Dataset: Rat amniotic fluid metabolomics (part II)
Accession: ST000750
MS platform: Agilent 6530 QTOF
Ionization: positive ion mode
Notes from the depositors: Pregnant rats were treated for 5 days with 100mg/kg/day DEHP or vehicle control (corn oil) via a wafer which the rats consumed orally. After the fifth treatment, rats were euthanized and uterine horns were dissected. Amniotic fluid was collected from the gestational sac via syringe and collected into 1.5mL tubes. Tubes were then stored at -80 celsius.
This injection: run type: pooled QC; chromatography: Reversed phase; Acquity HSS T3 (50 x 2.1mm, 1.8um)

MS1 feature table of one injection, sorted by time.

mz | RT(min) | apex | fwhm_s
907.743 | 24.60 | 4.2e3 | 9
719.576 | 24.60 | 3.8e3 | 5
849.686 | 24.60 | 3.8e3 | 14
811.565 | 24.60 | 3.6e3 | 5
864.526 | 24.60 | 3.5e3 | 10
868.536 | 24.60 | 3.2e3 | 3
422.246 | 24.60 | 3.2e3 | 4
899.710 | 24.60 | 2.8e3 | 14
828.570 | 24.60 | 2.8e3 | 2
777.062 | 24.60 | 2.7e3 | 4
847.683 | 24.60 | 2.7e3 | 13
467.203 | 24.60 | 2.5e3 | 7
897.733 | 24.60 | 2.4e3 | 10
701.548 | 24.60 | 2.4e3 | 11
939.748 | 24.60 | 2.3e3 | 15
746.513 | 24.61 | 1.1e4 | 3
402.763 | 24.61 | 9.3e3 | 2
747.528 | 24.61 | 8.3e3 | 4
752.597 | 24.61 | 7.4e3 | 3
769.611 | 24.61 | 5.5e3 | 7
773.539 | 24.61 | 4.0e3 | 5
378.764 | 24.61 | 3.8e3 | 5
360.324 | 24.61 | 3.8e3 | 6
762.483 | 24.61 | 3.2e3 | 3
764.537 | 24.61 | 2.7e3 | 4
502.221 | 24.61 | 2.6e3 | 5
467.208 | 24.61 | 2.6e3 | 5
925.721 | 24.61 | 2.5e3 | 6
816.066 | 24.61 | 2.5e3 | 3
892.532 | 24.61 | 2.2e3 | 8
768.051 | 24.61 | 2.1e3 | 3
117.956 | 24.61 | 2.0e3 | 34
837.682 | 24.61 | 2.0e3 | 8
915.704 | 24.61 | 6.0e3 | 16
407.327 | 24.61 | 4.5e3 | 3
794.569 | 24.61 | 4.5e3 | 13
689.568 | 24.61 | 3.9e3 | 6
959.729 | 24.61 | 3.2e3 | 15
957.715 | 24.61 | 2.8e3 | 13
799.039 | 24.61 | 2.2e3 | 4
436.777 | 24.61 | 2.2e3 | 5
935.726 | 24.61 | 2.0e3 | 18
856.579 | 24.62 | 6.1e3 | 10
834.594 | 24.62 | 4.1e3 | 11
477.392 | 24.62 | 2.7e3 | 3
417.771 | 24.62 | 2.7e3 | 6
875.697 | 24.62 | 2.3e3 | 5
774.543 | 24.64 | 1.1e4 | 6
796.561 | 24.64 | 7.6e3 | 2
406.750 | 24.65 | 6.7e3 | 5
783.548 | 24.65 | 2.7e3 | 4
829.617 | 24.66 | 9.1e3 | 5
793.584 | 24.66 | 4.1e3 | 11
813.520 | 24.66 | 2.2e3 | 5
591.264 | 24.66 | 4.5e3 | 6
415.772 | 24.66 | 3.7e3 | 10
423.296 | 24.66 | 3.6e3 | 3
788.041 | 24.66 | 3.1e3 | 5
783.035 | 24.66 | 2.6e3 | 4
753.557 | 24.67 | 1.0e4 | 3
754.044 | 24.67 | 8.4e3 | 5
438.742 | 24.67 | 3.4e3 | 5
577.284 | 24.67 | 2.7e3 | 13
755.561 | 24.67 | 2.1e3 | 3
395.749 | 24.68 | 9.1e3 | 6
836.498 | 24.68 | 6.4e3 | 4
451.741 | 24.68 | 5.0e3 | 5
762.531 | 24.68 | 4.9e3 | 4
396.748 | 24.68 | 4.9e3 | 6
354.195 | 24.68 | 3.1e3 | 5
828.480 | 24.68 | 3.0e3 | 4
886.514 | 24.68 | 2.4e3 | 7
821.556 | 24.68 | 2.1e3 | 2
408.260 | 24.68 | 2.0e3 | 7
826.502 | 24.69 | 4.0e3 | 4
764.553 | 24.69 | 3.4e3 | 5
479.337 | 24.69 | 2.2e3 | 4
147.954 | 24.70 | 4.4e3 | 33
446.727 | 24.70 | 2.1e3 | 7
910.502 | 24.71 | 3.1e3 | 7
615.143 | 24.71 | 2.0e3 | 4
797.660 | 24.72 | 6.0e3 | 5
290.928 | 24.72 | 2.3e3 | 15
685.545 | 24.72 | 2.1e3 | 3
807.575 | 24.73 | 9.8e3 | 5
853.709 | 24.73 | 2.6e3 | 8
103.962 | 24.73 | 2.3e3 | 88
907.741 | 24.73 | 2.3e3 | 3
128.980 | 24.73 | 2.0e3 | 21
750.543 | 24.74 | 1.1e4 | 5
394.749 | 24.74 | 1.0e4 | 5
772.535 | 24.74 | 6.8e3 | 4
144.978 | 24.74 | 4.2e3 | 9
816.551 | 24.74 | 3.0e3 | 3
214.985 | 24.74 | 2.3e3 | 17
925.720 | 24.74 | 2.0e3 | 6
403.772 | 24.75 | 9.1e3 | 5
127.964 | 24.75 | 8.7e3 | 5
413.264 | 24.75 | 3.6e3 | 7
412.764 | 24.75 | 3.3e3 | 4
415.768 | 24.75 | 2.5e3 | 5
821.625 | 24.75 | 2.1e3 | 4
309.208 | 24.76 | 2.1e3 | 14
398.286 | 24.76 | 2.8e3 | 6
305.020 | 24.76 | 2.5e3 | 12
770.057 | 24.76 | 2.5e3 | 8
378.749 | 24.78 | 3.1e3 | 3
718.547 | 24.78 | 2.9e3 | 5
766.571 | 24.79 | 6.8e3 | 9
854.496 | 24.79 | 3.5e3 | 8
407.760 | 24.79 | 2.4e3 | 9
834.543 | 24.80 | 4.5e3 | 3
843.539 | 24.80 | 3.7e3 | 8
809.558 | 24.80 | 2.5e3 | 5
818.572 | 24.80 | 2.5e3 | 5
392.281 | 24.80 | 2.0e3 | 3
788.545 | 24.81 | 8.3e3 | 5
408.757 | 24.81 | 6.1e3 | 6
464.749 | 24.81 | 6.1e3 | 7
451.750 | 24.81 | 5.9e3 | 6
409.757 | 24.81 | 3.5e3 | 6
744.590 | 24.81 | 3.3e3 | 8
798.551 | 24.81 | 2.9e3 | 5
809.046 | 24.81 | 2.6e3 | 5
831.547 | 24.81 | 2.1e3 | 6
862.514 | 24.81 | 7.3e3 | 7
813.555 | 24.81 | 6.1e3 | 4
401.770 | 24.81 | 3.5e3 | 4
835.536 | 24.81 | 3.4e3 | 3
836.517 | 24.81 | 2.6e3 | 5
845.033 | 24.81 | 2.5e3 | 5
339.185 | 24.82 | 8.2e3 | 6
808.565 | 24.82 | 3.7e3 | 5
548.026 | 24.82 | 2.4e3 | 4
853.512 | 24.82 | 2.3e3 | 8
421.268 | 24.82 | 2.1e3 | 7
839.529 | 24.82 | 2.1e3 | 7
852.520 | 24.83 | 4.2e3 | 8
847.544 | 24.83 | 2.4e3 | 7
842.530 | 24.84 | 6.9e3 | 8
833.590 | 24.84 | 5.4e3 | 10
459.734 | 24.85 | 2.6e3 | 7
936.500 | 24.85 | 2.4e3 | 7
814.552 | 24.86 | 3.1e3 | 4
735.595 | 24.86 | 2.0e3 | 5
755.604 | 24.86 | 1.2e4 | 5
386.288 | 24.86 | 7.8e3 | 5
734.607 | 24.86 | 5.3e3 | 3
386.783 | 24.86 | 4.8e3 | 4
733.621 | 24.87 | 8.5e3 | 5
141.963 | 24.87 | 8.0e3 | 93
792.564 | 24.87 | 3.5e3 | 6
833.611 | 24.88 | 6.0e3 | 3
415.765 | 24.88 | 2.8e3 | 5
411.295 | 24.88 | 2.3e3 | 5
817.056 | 24.88 | 2.1e3 | 4
416.780 | 24.89 | 9.8e3 | 5
127.963 | 24.89 | 8.3e3 | 7
855.637 | 24.89 | 5.4e3 | 5
425.769 | 24.89 | 3.6e3 | 5
819.587 | 24.89 | 3.4e3 | 7
820.072 | 24.89 | 2.3e3 | 5
835.600 | 24.90 | 1.1e4 | 9
436.306 | 24.90 | 3.1e3 | 5
817.066 | 24.90 | 2.1e3 | 6
925.556 | 24.90 | 2.1e3 | 3
229.944 | 24.90 | 2.1e3 | 29
891.704 | 24.91 | 6.7e3 | 8
750.548 | 24.91 | 3.2e3 | 5
924.574 | 24.91 | 2.9e3 | 6
394.750 | 24.91 | 2.6e3 | 5
925.715 | 24.91 | 2.4e3 | 7
936.513 | 24.91 | 2.3e3 | 7
305.022 | 24.91 | 2.2e3 | 8
772.533 | 24.91 | 2.1e3 | 4
587.462 | 24.91 | 2.1e3 | 4
965.720 | 24.91 | 3.1e3 | 8
637.483 | 24.91 | 2.6e3 | 5
100.960 | 24.91 | 2.2e3 | 12
783.064 | 24.91 | 2.1e3 | 3
800.670 | 24.91 | 2.0e3 | 4
881.756 | 24.92 | 7.7e3 | 8
941.723 | 24.92 | 5.0e3 | 7
895.727 | 24.92 | 3.2e3 | 7
272.945 | 24.92 | 2.2e3 | 3
935.732 | 24.93 | 7.3e3 | 6
391.759 | 24.93 | 2.9e3 | 5
959.729 | 24.93 | 2.7e3 | 9
100.962 | 24.93 | 2.5e3 | 22
798.655 | 24.93 | 2.2e3 | 6
875.710 | 24.94 | 4.5e3 | 7
144.978 | 24.94 | 4.5e3 | 8
744.560 | 24.94 | 2.9e3 | 5
957.717 | 24.94 | 2.5e3 | 7
792.578 | 24.95 | 4.0e3 | 5
504.345 | 24.96 | 3.4e3 | 5
807.566 | 24.96 | 2.7e3 | 7
383.368 | 24.96 | 2.6e3 | 5
413.775 | 24.96 | 2.2e3 | 4
403.755 | 24.97 | 1.1e4 | 5
790.538 | 24.97 | 9.2e3 | 4
434.765 | 24.98 | 3.9e3 | 5
838.558 | 24.99 | 6.2e3 | 6
809.053 | 24.99 | 5.0e3 | 5
489.757 | 24.99 | 4.3e3 | 7
858.577 | 24.99 | 2.9e3 | 4
484.744 | 24.99 | 2.1e3 | 5
894.552 | 25.00 | 1.0e4 | 6
361.170 | 25.00 | 7.0e3 | 6
433.764 | 25.00 | 6.9e3 | 6
912.530 | 25.00 | 6.0e3 | 6
863.567 | 25.00 | 3.9e3 | 4
426.775 | 25.00 | 3.0e3 | 6
893.543 | 25.00 | 2.9e3 | 6
848.560 | 25.00 | 2.7e3 | 6
859.049 | 25.00 | 2.1e3 | 6
900.571 | 25.01 | 1.1e4 | 6
361.168 | 25.01 | 6.8e3 | 6
912.524 | 25.01 | 5.8e3 | 5
476.756 | 25.01 | 3.9e3 | 6
740.557 | 25.01 | 3.6e3 | 6
902.531 | 25.01 | 3.5e3 | 8
884.532 | 25.01 | 3.4e3 | 6
718.576 | 25.01 | 3.0e3 | 5
915.526 | 25.01 | 2.4e3 | 6
859.565 | 25.01 | 2.1e3 | 3
890.541 | 25.01 | 1.0e4 | 8
605.317 | 25.01 | 2.9e3 | 9
904.506 | 25.01 | 2.7e3 | 8
895.043 | 25.01 | 2.2e3 | 5
852.064 | 25.01 | 2.0e3 | 8
619.295 | 25.02 | 4.9e3 | 9
127.956 | 25.03 | 7.1e3 | 4
820.582 | 25.04 | 7.7e3 | 9
818.071 | 25.05 | 6.3e3 | 7
778.618 | 25.05 | 5.6e3 | 4
826.556 | 25.05 | 3.4e3 | 9
805.574 | 25.06 | 5.3e3 | 5
464.758 | 25.06 | 3.2e3 | 7
422.763 | 25.06 | 2.4e3 | 6
876.570 | 25.06 | 9.0e3 | 5
870.552 | 25.06 | 6.3e3 | 7
888.528 | 25.06 | 4.5e3 | 6
588.533 | 25.06 | 3.9e3 | 5
878.534 | 25.06 | 3.1e3 | 7
814.562 | 25.06 | 3.0e3 | 5
339.168 | 25.06 | 2.6e3 | 6
880.511 | 25.06 | 2.3e3 | 2
792.583 | 25.06 | 2.0e3 | 6
866.541 | 25.07 | 9.4e3 | 5
337.168 | 25.07 | 4.9e3 | 5
421.764 | 25.07 | 3.9e3 | 6
434.275 | 25.07 | 2.0e3 | 5
809.077 | 25.08 | 1.1e4 | 5
831.632 | 25.08 | 5.0e3 | 6
477.757 | 25.08 | 3.6e3 | 7
424.304 | 25.08 | 3.6e3 | 7
816.580 | 25.08 | 3.4e3 | 7
214.985 | 25.10 | 2.3e3 | 10
858.596 | 25.11 | 7.3e3 | 7
836.616 | 25.12 | 4.4e3 | 8
64.016 | 25.12 | 3.1e3 | 61
437.785 | 25.13 | 3.0e3 | 8
915.704 | 25.13 | 2.7e3 | 20
837.630 | 25.13 | 2.7e3 | 8
305.019 | 25.13 | 2.1e3 | 14
229.946 | 25.13 | 2.1e3 | 3
429.372 | 25.14 | 4.1e3 | 8
925.721 | 25.14 | 3.3e3 | 8
920.735 | 25.14 | 2.3e3 | 11
161.972 | 25.14 | 2.2e3 | 56
170.991 | 25.14 | 2.0e3 | 5
725.539 | 25.14 | 2.0e3 | 10
702.544 | 25.15 | 6.0e3 | 5
370.750 | 25.15 | 5.7e3 | 5
804.617 | 25.15 | 3.5e3 | 5
724.528 | 25.15 | 2.5e3 | 5
395.222 | 25.15 | 2.0e3 | 30
720.591 | 25.16 | 1.1e4 | 6
688.501 | 25.16 | 8.4e3 | 3
752.559 | 25.16 | 5.9e3 | 5
637.482 | 25.16 | 2.3e3 | 5
117.958 | 25.16 | 2.2e3 | 12
379.772 | 25.16 | 7.5e3 | 6
395.758 | 25.16 | 5.6e3 | 5
766.574 | 25.16 | 2.9e3 | 7
959.732 | 25.16 | 2.5e3 | 12
167.067 | 25.17 | 5.3e3 | 13
910.716 | 25.17 | 3.2e3 | 41
774.565 | 25.17 | 2.7e3 | 5
797.650 | 25.17 | 2.2e3 | 6
892.707 | 25.18 | 5.4e3 | 19
933.718 | 25.18 | 4.0e3 | 56
188.918 | 25.19 | 5.7e3 | 170
882.758 | 25.19 | 4.2e3 | 19
957.714 | 25.20 | 2.6e3 | 20
797.643 | 25.20 | 2.5e3 | 6
901.718 | 25.20 | 2.4e3 | 24
796.586 | 25.20 | 2.3e3 | 9
909.715 | 25.21 | 4.8e3 | 47
304.947 | 25.21 | 2.1e3 | 15
891.703 | 25.21 | 8.6e3 | 16
127.957 | 25.21 | 8.4e3 | 5
128.980 | 25.21 | 2.6e3 | 8
178.950 | 25.21 | 2.3e3 | 25
836.634 | 25.21 | 2.0e3 | 3
881.755 | 25.22 | 7.2e3 | 17
847.664 | 25.22 | 2.2e3 | 10
798.546 | 25.23 | 4.6e3 | 6
305.017 | 25.23 | 2.5e3 | 22
158.997 | 25.23 | 2.4e3 | 39
318.947 | 25.23 | 2.1e3 | 5
337.106 | 25.23 | 2.0e3 | 15
185.109 | 25.24 | 5.0e3 | 80
711.560 | 25.24 | 4.3e3 | 20
925.729 | 25.24 | 3.8e3 | 59
916.784 | 25.24 | 3.1e3 | 13
799.672 | 25.24 | 2.8e3 | 17
182.971 | 25.25 | 4.1e3 | 42
911.726 | 25.25 | 2.3e3 | 14
967.732 | 25.25 | 2.2e3 | 14
147.955 | 25.26 | 4.5e3 | 47
144.978 | 25.26 | 4.5e3 | 64
852.711 | 25.26 | 3.6e3 | 37
168.015 | 25.26 | 2.2e3 | 76
732.622 | 25.26 | 2.1e3 | 11
563.463 | 25.26 | 7.4e3 | 5
901.728 | 25.26 | 2.4e3 | 9
214.983 | 25.26 | 2.2e3 | 4
613.481 | 25.27 | 1.1e4 | 5
170.991 | 25.28 | 2.1e3 | 8
687.559 | 25.29 | 7.5e3 | 6
853.722 | 25.29 | 3.6e3 | 38
897.723 | 25.29 | 3.2e3 | 18
926.732 | 25.29 | 2.5e3 | 60
902.755 | 25.29 | 2.5e3 | 33
883.755 | 25.29 | 2.3e3 | 14
937.738 | 25.30 | 5.3e3 | 30
397.384 | 25.30 | 5.0e3 | 5
877.716 | 25.30 | 3.1e3 | 12
902.763 | 25.30 | 2.4e3 | 5
309.210 | 25.30 | 2.2e3 | 20
771.581 | 25.30 | 2.0e3 | 5
100.962 | 25.31 | 2.4e3 | 27
402.767 | 25.31 | 2.2e3 | 4
290.933 | 25.31 | 2.1e3 | 22
401.767 | 25.31 | 4.1e3 | 7
229.942 | 25.31 | 2.6e3 | 14
778.571 | 25.32 | 2.9e3 | 22
783.614 | 25.32 | 2.3e3 | 5
847.676 | 25.32 | 2.1e3 | 7
639.496 | 25.33 | 1.1e4 | 5
399.296 | 25.33 | 8.0e3 | 6
835.612 | 25.33 | 7.8e3 | 5
857.650 | 25.33 | 2.0e3 | 5
812.617 | 25.34 | 9.5e3 | 9
858.603 | 25.34 | 4.4e3 | 6
818.606 | 25.34 | 2.9e3 | 6
409.265 | 25.34 | 2.1e3 | 6
816.585 | 25.35 | 2.7e3 | 5
797.640 | 25.35 | 2.1e3 | 7
752.560 | 25.36 | 1.2e4 | 6
395.757 | 25.36 | 8.9e3 | 6
774.545 | 25.36 | 5.0e3 | 6
794.603 | 25.36 | 2.7e3 | 6
437.786 | 25.36 | 2.6e3 | 5
830.647 | 25.36 | 9.1e3 | 5
755.351 | 25.37 | 2.8e3 | 5
371.719 | 25.38 | 8.6e3 | 4
765.380 | 25.38 | 7.6e3 | 6
694.499 | 25.38 | 7.4e3 | 5
425.785 | 25.38 | 5.4e3 | 10
722.526 | 25.38 | 3.9e3 | 6
747.408 | 25.38 | 3.2e3 | 5
791.408 | 25.38 | 3.0e3 | 5
847.662 | 25.41 | 2.0e3 | 7
537.395 | 25.43 | 4.0e3 | 5
214.985 | 25.43 | 2.6e3 | 46
170.994 | 25.43 | 2.1e3 | 9
785.603 | 25.44 | 1.0e4 | 5
786.617 | 25.44 | 3.8e3 | 7
409.766 | 25.45 | 2.6e3 | 6
847.651 | 25.46 | 2.5e3 | 5
158.997 | 25.46 | 2.5e3 | 21
807.634 | 25.46 | 2.1e3 | 6
945.751 | 25.46 | 2.0e3 | 7
304.947 | 25.46 | 2.1e3 | 3
589.480 | 25.47 | 1.1e4 | 6
127.957 | 25.47 | 8.6e3 | 5
295.200 | 25.48 | 2.2e3 | 4
167.065 | 25.50 | 5.6e3 | 14
408.766 | 25.50 | 2.6e3 | 16
897.720 | 25.50 | 2.5e3 | 9
337.105 | 25.50 | 2.2e3 | 4
847.670 | 25.51 | 2.7e3 | 20
290.930 | 25.51 | 2.1e3 | 4
684.202 | 25.51 | 2.6e3 | 6
127.964 | 25.52 | 9.0e3 | 6
689.158 | 25.52 | 4.4e3 | 6
295.193 | 25.52 | 2.3e3 | 5
